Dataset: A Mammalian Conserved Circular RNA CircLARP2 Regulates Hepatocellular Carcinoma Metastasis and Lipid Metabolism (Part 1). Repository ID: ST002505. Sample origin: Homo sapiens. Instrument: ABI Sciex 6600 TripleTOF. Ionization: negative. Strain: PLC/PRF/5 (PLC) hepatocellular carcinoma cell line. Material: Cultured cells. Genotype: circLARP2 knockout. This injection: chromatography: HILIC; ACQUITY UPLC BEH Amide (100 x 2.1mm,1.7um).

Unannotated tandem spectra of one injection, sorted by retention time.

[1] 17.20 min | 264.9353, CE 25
81.953 6
96.959 9
112.985 100

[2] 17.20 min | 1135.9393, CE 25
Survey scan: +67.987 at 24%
168.043 55
215.254 71
295.266 47
779.647 61
1075.923 100

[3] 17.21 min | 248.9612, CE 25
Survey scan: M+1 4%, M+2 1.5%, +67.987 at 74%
112.985 100

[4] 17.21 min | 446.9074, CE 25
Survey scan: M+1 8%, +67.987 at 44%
174.956 100
210.017 8
215.177 13
242.920 6
242.944 39
254.124 7
311.169 8
367.317 7

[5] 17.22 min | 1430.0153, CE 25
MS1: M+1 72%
78.958 33
152.996 49
253.218 14
255.234 38
281.250 100
282.254 10
283.265 11
391.226 11
409.237 7
417.242 25
435.254 9
673.484 16
699.499 17
1430.012 13

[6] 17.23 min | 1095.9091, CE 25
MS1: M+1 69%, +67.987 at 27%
78.958 18
168.043 33
181.848 8
255.233 18
281.251 38
283.266 27
581.955 8
582.056 9
698.352 9
751.614 29
753.637 26
779.648 11
783.967 9
1035.885 100

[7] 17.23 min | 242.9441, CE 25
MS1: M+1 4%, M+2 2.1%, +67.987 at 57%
146.961 27
174.956 100

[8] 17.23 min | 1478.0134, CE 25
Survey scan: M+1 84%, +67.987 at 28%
78.958 8
80.102 7
152.996 24
216.093 9
269.091 5
279.235 14
281.249 100
417.243 16
423.151 7
618.124 7
857.472 21
1113.981 6
1282.800 6
1478.002 28

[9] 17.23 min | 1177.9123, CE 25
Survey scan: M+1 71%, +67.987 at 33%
112.985 100
138.904 11
217.690 11
396.430 12

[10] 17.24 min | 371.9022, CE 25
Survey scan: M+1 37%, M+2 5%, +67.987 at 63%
78.330 33
91.833 32
97.551 31
130.097 31
133.743 35
182.314 35
186.321 31
215.461 56
218.696 33
235.926 100

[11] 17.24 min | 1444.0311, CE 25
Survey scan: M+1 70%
78.958 37
152.995 59
255.235 23
267.235 14
269.251 16
281.250 100
283.267 11
295.265 13
391.225 11
417.245 21
509.315 9
683.267 9
699.499 10
1444.048 13

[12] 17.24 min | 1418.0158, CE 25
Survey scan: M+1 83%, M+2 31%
78.958 51
152.996 74
255.234 100
269.250 50
281.248 74
301.950 24
391.229 38
409.237 16
546.223 13
673.482 19
687.493 23
919.587 14
1270.458 15
1418.012 31

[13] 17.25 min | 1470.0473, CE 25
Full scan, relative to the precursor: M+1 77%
78.958 32
152.996 40
281.250 100
295.265 23
351.778 12
417.244 28
435.254 15
699.496 17
713.521 17
1047.954 11

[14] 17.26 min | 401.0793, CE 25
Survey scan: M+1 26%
112.985 39
143.105 31
262.779 25
302.994 27
313.098 35
331.110 100
357.088 76

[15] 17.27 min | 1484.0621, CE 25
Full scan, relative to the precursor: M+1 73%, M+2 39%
78.958 34
152.995 51
222.787 8
281.250 100
301.948 16
309.281 30
417.243 29
445.272 12
563.444 8
657.822 9
689.349 7
699.503 11
1035.281 8
1484.044 15

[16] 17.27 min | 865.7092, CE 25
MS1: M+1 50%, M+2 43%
81.105 96
109.446 82
112.289 87
237.867 100
853.326 93

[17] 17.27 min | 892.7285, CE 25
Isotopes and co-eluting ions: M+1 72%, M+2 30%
216.074 93
232.161 92
241.806 79
248.976 83
352.188 88
466.788 100
629.851 87

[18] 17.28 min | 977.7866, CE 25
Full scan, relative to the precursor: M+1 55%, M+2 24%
124.423 84
188.219 91
419.005 100

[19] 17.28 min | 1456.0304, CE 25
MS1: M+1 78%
78.958 21
152.995 40
253.217 4
255.233 3
279.234 5
280.239 3
281.249 100
282.253 3
283.265 8
417.242 25
419.258 4
435.252 8
699.499 18
1456.025 11

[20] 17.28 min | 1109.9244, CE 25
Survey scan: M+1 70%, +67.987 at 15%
78.958 10
168.043 34
281.250 26
283.265 32
295.264 6
639.049 6
753.631 9
765.630 24
767.644 24
781.653 7
1049.905 100

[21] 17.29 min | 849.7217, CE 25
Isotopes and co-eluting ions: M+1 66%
141.299 100
203.819 92
239.969 77
602.965 97

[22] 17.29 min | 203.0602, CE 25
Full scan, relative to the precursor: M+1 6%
114.938 17
118.966 11
156.999 6
158.997 4
160.893 10
161.013 100
175.064 4
203.060 28

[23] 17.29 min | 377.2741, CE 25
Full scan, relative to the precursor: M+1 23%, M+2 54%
88.622 43
113.544 51
141.624 42
152.492 43
186.382 44
195.501 48
215.055 44
215.077 100

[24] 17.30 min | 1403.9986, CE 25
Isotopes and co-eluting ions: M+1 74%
78.958 22
152.995 49
255.234 100
281.250 66
391.227 38
395.675 6
409.236 13
417.245 9
570.837 7
673.478 36
831.460 8
948.668 7
1207.313 7
1403.986 16

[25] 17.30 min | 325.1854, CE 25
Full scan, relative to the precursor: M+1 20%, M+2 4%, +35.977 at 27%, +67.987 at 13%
95.304 2
96.004 2
239.589 2
301.904 5
325.185 100

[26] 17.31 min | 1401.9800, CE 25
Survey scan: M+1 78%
78.958 48
85.933 14
152.996 56
175.195 14
191.896 16
216.186 23
253.218 60
255.233 59
281.249 100
389.212 24
417.244 29
671.477 16
809.489 17

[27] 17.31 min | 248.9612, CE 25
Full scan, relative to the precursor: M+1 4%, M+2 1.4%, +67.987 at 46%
112.985 100

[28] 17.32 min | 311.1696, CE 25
146.961 10
174.956 100
311.169 73

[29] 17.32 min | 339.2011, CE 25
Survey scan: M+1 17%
81.000 2
271.231 3
339.201 100

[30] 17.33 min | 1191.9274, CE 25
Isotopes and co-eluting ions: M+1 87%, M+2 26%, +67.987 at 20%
105.991 7
112.985 100
261.150 8
283.267 9
301.183 6
301.953 13
351.926 7
406.223 8
510.141 9
1177.689 7

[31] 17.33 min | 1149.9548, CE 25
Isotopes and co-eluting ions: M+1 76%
76.086 28
309.279 53
384.084 29
487.596 32
562.687 28
572.373 32
606.943 35
779.650 100
1089.937 97

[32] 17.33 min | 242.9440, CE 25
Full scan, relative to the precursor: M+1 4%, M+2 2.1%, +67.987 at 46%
146.961 25
174.956 100

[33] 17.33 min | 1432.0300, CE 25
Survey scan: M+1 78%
78.958 57
152.995 92
255.233 88
281.249 100
282.254 13
283.266 75
391.226 26
409.238 15
417.245 12
419.255 30
437.271 12
673.482 31
701.520 25
1432.030 28

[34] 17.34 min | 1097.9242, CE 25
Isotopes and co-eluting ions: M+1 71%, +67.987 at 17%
78.000 6
78.958 14
112.922 7
156.919 7
168.043 30
215.137 15
255.234 15
276.000 9
283.265 53
369.332 9
753.629 67
781.663 12
1037.905 100

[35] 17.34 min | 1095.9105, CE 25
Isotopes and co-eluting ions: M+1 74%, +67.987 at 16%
78.958 39
173.991 39
215.826 71
281.250 46
283.266 67
292.688 40
328.930 36
528.423 38
1035.895 100

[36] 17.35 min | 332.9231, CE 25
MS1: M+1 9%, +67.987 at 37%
75.030 7
82.043 7
112.985 100
174.956 7
180.974 7
217.850 9
265.149 26

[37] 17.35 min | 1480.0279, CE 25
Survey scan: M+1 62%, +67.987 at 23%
78.958 17
152.995 20
281.250 100
283.264 32
318.786 15
417.244 15
1245.345 16
1480.036 27

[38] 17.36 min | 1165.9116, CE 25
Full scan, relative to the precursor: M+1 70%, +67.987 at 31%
112.985 100
215.224 9
757.934 7
882.078 6
1045.607 8

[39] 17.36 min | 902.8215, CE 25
192.571 91
254.084 90
634.373 80
669.118 100

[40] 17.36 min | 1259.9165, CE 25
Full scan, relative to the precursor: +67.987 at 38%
83.889 8
112.985 100
162.808 7
827.929 8

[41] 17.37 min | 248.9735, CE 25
112.985 100
248.974 90

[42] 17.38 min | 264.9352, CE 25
96.959 16
112.985 100
142.913 7

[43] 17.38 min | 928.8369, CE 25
112.985 100
208.034 95
210.898 88
300.356 92
611.081 92

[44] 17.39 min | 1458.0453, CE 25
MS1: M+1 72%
78.958 29
96.969 8
152.996 47
255.234 7
281.250 100
282.252 12
283.265 39
301.952 11
417.243 21
435.253 11
601.203 8
699.504 13
701.516 17
1458.037 12

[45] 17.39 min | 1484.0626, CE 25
78.958 27
152.996 51
216.977 15
253.217 15
279.236 14
281.250 100
309.281 24
313.972 12
389.390 10
417.242 30
445.274 12
1148.203 16
1166.401 16
1194.703 13

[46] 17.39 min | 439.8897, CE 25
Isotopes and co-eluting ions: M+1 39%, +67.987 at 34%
151.161 31
216.154 48
216.174 32
235.928 100
242.867 35

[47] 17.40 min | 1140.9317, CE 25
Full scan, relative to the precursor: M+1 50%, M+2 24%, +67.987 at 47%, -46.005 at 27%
110.925 89
155.051 77
248.021 100
747.822 81
761.106 97
1001.045 80
1106.173 99

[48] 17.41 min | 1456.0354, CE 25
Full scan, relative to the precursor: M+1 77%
78.958 22
152.996 33
215.071 6
279.235 9
281.249 100
282.252 8
283.266 6
389.939 4
417.241 29
418.245 6
435.255 10
699.499 23
1316.234 5
1456.022 7

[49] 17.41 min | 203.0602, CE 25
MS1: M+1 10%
114.938 18
118.965 8
156.999 8
158.997 4
160.892 8
161.013 100
203.060 30

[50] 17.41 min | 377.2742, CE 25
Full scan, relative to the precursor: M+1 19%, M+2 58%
78.783 91
83.672 91
97.341 100
201.408 91

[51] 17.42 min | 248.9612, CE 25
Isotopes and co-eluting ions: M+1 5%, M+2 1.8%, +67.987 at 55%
112.985 100

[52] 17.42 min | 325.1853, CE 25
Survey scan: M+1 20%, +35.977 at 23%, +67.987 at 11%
189.008 2
228.901 2
301.952 5
325.185 100

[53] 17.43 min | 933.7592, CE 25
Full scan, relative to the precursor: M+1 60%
75.004 70
259.881 81
268.302 78
715.291 100

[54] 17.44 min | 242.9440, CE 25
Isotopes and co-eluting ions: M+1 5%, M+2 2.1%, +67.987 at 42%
146.961 26
174.956 100

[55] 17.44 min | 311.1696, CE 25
146.961 9
174.956 100
242.944 3
301.903 3
311.169 66

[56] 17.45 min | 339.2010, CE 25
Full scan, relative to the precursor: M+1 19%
85.002 4
134.976 4
202.965 5
277.691 4
281.138 3
339.201 100

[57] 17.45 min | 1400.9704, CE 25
152.996 80
235.856 37
253.219 100
281.250 74
389.212 92
1213.030 48

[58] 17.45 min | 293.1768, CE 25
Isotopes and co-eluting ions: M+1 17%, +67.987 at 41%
89.024 40
157.012 38
215.263 21
220.147 17
221.155 76
236.106 100
293.180 56

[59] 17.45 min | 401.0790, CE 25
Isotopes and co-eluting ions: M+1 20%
112.985 98
177.781 27
188.870 23
228.088 24
313.099 71
331.110 100
357.090 65
359.718 27

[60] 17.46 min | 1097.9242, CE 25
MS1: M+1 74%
78.958 9
168.043 33
215.132 3
215.151 3
255.234 14
283.265 65
565.470 3
753.631 71
781.664 14
1037.904 100

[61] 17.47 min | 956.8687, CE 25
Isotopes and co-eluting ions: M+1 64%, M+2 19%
169.923 16
281.250 100
350.277 17
352.862 17
675.039 19

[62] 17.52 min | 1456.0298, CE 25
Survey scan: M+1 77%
78.958 27
136.137 5
152.995 27
262.935 6
279.235 10
281.249 100
295.960 6
417.243 24
435.251 14
480.103 6
699.504 19
1415.756 7

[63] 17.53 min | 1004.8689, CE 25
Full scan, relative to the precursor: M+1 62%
115.190 80
173.671 86
190.472 82
310.118 81
320.361 88
327.231 100
344.536 86

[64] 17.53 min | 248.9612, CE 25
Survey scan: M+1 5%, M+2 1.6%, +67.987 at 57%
112.985 100

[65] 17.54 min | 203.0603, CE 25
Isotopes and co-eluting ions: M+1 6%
114.938 16
118.966 7
156.999 5
158.996 5
160.892 8
161.013 100
201.044 3
203.060 26

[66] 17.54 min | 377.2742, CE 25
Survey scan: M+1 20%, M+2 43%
84.320 49
279.529 56
301.898 100
321.613 60
346.504 66

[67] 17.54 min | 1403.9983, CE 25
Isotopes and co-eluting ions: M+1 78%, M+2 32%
78.958 37
152.996 37
217.209 21
244.961 17
255.234 100
281.248 42
283.061 20
305.688 18
391.225 30
403.419 21
409.240 20
673.487 34
1245.414 22
1312.469 23

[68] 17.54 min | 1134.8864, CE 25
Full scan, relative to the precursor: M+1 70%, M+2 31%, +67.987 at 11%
159.138 21
216.819 29
223.073 26
303.235 75
329.253 100
394.437 21

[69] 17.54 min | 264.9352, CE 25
112.985 100
140.201 12
178.687 10
182.722 11
261.753 10

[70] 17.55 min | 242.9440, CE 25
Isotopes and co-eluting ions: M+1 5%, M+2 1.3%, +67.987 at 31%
146.961 27
174.956 100

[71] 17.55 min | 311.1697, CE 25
146.961 8
174.956 100
311.169 71

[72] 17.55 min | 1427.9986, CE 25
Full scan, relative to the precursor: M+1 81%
78.958 17
152.996 55
253.219 42
279.235 20
281.249 100
389.213 19
391.224 13
417.243 34
426.365 12
647.345 13
743.187 12
1073.426 13
1178.462 15
1294.870 12

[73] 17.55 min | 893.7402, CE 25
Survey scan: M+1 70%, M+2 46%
301.905 100
309.662 41
364.913 47
431.657 45

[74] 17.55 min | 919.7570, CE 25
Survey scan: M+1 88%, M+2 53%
301.950 100
504.906 65
515.006 66

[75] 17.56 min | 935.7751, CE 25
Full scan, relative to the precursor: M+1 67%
75.955 70
216.248 91
216.270 100
351.945 72
445.831 78

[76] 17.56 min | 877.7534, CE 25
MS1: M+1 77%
78.033 53
216.180 100
507.935 67
600.441 51

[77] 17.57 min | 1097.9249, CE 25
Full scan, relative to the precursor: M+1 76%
152.200 25
168.043 30
216.811 33
283.266 58
307.139 26
378.235 25
695.365 27
753.634 57
889.432 29
1037.906 100

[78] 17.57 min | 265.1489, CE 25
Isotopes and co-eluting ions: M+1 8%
79.082 5
112.985 36
258.145 7
265.149 100

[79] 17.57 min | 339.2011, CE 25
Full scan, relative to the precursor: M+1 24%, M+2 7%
126.161 4
134.977 5
225.995 5
339.201 100

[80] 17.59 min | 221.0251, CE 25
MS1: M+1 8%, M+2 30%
133.044 11
137.982 9
177.035 100
221.025 90

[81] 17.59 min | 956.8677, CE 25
151.937 52
271.996 47
281.249 100
347.921 50
631.406 55
852.836 62
876.479 56

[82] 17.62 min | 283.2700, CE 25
127.098 84
200.049 98
214.905 100

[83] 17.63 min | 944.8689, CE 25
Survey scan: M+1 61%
189.916 60
206.024 55
216.105 100
218.795 56
281.251 84

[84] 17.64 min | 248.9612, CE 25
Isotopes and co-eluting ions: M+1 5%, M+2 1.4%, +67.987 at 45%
112.985 100

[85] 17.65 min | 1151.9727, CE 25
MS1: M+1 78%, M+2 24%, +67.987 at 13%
85.885 31
168.042 55
250.166 37
309.281 50
365.297 32
382.329 46
394.250 35
781.664 65
1091.948 100

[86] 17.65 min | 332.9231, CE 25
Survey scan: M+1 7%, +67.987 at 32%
112.985 100
119.124 8
185.039 8
217.848 9
265.149 16

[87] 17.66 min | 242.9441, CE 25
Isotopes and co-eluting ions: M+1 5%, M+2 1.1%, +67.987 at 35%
146.961 25
174.956 100

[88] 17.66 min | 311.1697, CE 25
146.960 10
174.956 100
311.170 78

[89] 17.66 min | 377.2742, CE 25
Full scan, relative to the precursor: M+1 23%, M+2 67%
108.447 57
120.489 52
125.132 50
131.808 50
157.243 49
165.959 45
301.948 100

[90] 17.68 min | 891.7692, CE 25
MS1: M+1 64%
125.780 44
127.775 40
189.740 40
215.461 100
303.606 41
369.590 45
743.183 45

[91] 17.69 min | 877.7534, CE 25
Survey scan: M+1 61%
87.164 100
96.296 82
124.550 82
148.892 100
187.459 99
197.711 88
216.273 94
232.340 89
